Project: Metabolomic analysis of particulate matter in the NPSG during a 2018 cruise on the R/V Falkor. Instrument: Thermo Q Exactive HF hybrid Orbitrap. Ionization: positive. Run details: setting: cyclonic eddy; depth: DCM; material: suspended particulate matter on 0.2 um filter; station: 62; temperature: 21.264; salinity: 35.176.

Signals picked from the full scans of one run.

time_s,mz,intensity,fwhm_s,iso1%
600,228.123,6.6e4,122,-
600,334.223,6.2e4,132,-
600,226.108,5.0e4,52,-
600,264.181,4.9e4,82,-
600,360.202,4.8e4,59,-
600,313.144,4.1e4,30,-
600,325.202,4.0e4,77,-
600,140.082,3.9e4,21,-
601,248.150,1.7e5,497,-
601,165.091,1.6e5,472,-
601,306.191,1.4e5,204,-
601,380.228,1.3e5,152,25
601,157.086,1.3e5,495,-
601,257.139,9.3e4,378,-
601,376.233,9.0e4,207,-
601,332.207,7.3e4,206,-
601,352.197,7.3e4,85,-
601,239.165,5.7e4,137,-
601,177.091,5.6e4,322,-
601,178.123,5.3e4,223,-
601,133.059,5.2e4,8,-
601,127.112,5.2e4,215,-
601,346.186,4.3e4,19,-
601,131.054,4.2e4,9,-
601,142.002,4.1e4,39,-
601,195.975,4.1e4,24,-
601,275.149,4.0e4,23,-
601,390.249,3.8e4,22,-
601,152.048,3.5e4,7,-
602,168.044,9.0e4,74,-
602,89.042,7.2e4,14,-
602,258.134,6.9e4,154,-
602,173.081,6.8e4,144,-
602,306.155,6.5e4,282,-
602,165.114,5.1e4,41,-
602,378.249,3.8e4,9,-
602,236.149,3.5e4,14,-
603,282.119,4.7e4,13,-
603,225.124,4.3e4,35,-
604,63.064,1.7e5,75,-
604,285.030,1.1e5,63,-
604,288.181,9.7e4,466,-
604,166.087,7.7e4,361,-
604,198.149,5.1e4,165,-
604,327.181,4.2e4,46,-
604,172.116,4.0e4,57,-
604,110.105,3.7e4,7,-
605,336.202,2.3e5,207,-
605,234.134,1.6e5,433,-
605,377.133,1.5e5,15,-
605,371.187,1.3e5,12,-
605,320.207,1.3e5,208,-
605,241.144,1.3e5,410,-
605,201.112,1.2e5,426,-
605,360.150,8.9e4,12,-
605,184.170,8.7e4,333,-
605,373.094,8.5e4,48,-
605,301.165,7.3e4,411,-
605,102.046,7.1e4,11,-
605,366.213,6.5e4,61,-
605,294.155,5.5e4,128,-
605,85.029,4.6e4,33,-
605,376.197,4.3e4,28,-
605,232.191,4.1e4,11,-
605,160.013,3.5e4,10,-
606,204.123,2.0e5,36,-
606,337.154,8.8e4,12,-
606,169.134,6.1e4,370,-
606,280.176,5.2e4,203,-
606,376.143,4.4e4,7,-
606,152.082,4.0e4,17,-
607,362.218,1.3e5,209,-
607,308.171,1.2e5,207,-
607,348.202,1.2e5,213,-
607,350.218,1.1e5,201,-
607,106.087,1.0e5,146,-
607,357.099,7.3e4,70,-
607,382.244,6.6e4,86,-
607,151.070,6.4e4,12,-
607,350.181,6.4e4,87,-
607,436.255,6.0e4,201,-
607,420.260,6.0e4,92,-
607,163.033,5.8e4,196,-
607,214.144,4.9e4,176,-
607,418.244,4.8e4,198,-
607,450.270,4.0e4,11,-
607,83.086,3.8e4,42,-
608,290.160,1.8e5,412,-
608,276.145,1.3e5,211,-
608,146.081,1.3e5,125,-
608,324.202,1.1e5,202,-
608,180.102,7.1e4,123,-
608,406.244,5.7e4,199,-
608,241.155,4.9e4,207,-
608,228.131,4.5e4,181,-
608,139.087,4.2e4,22,-
608,338.181,4.1e4,9,-
608,249.185,4.0e4,15,-
608,271.191,3.9e4,13,-
609,111.092,2.4e5,4,-
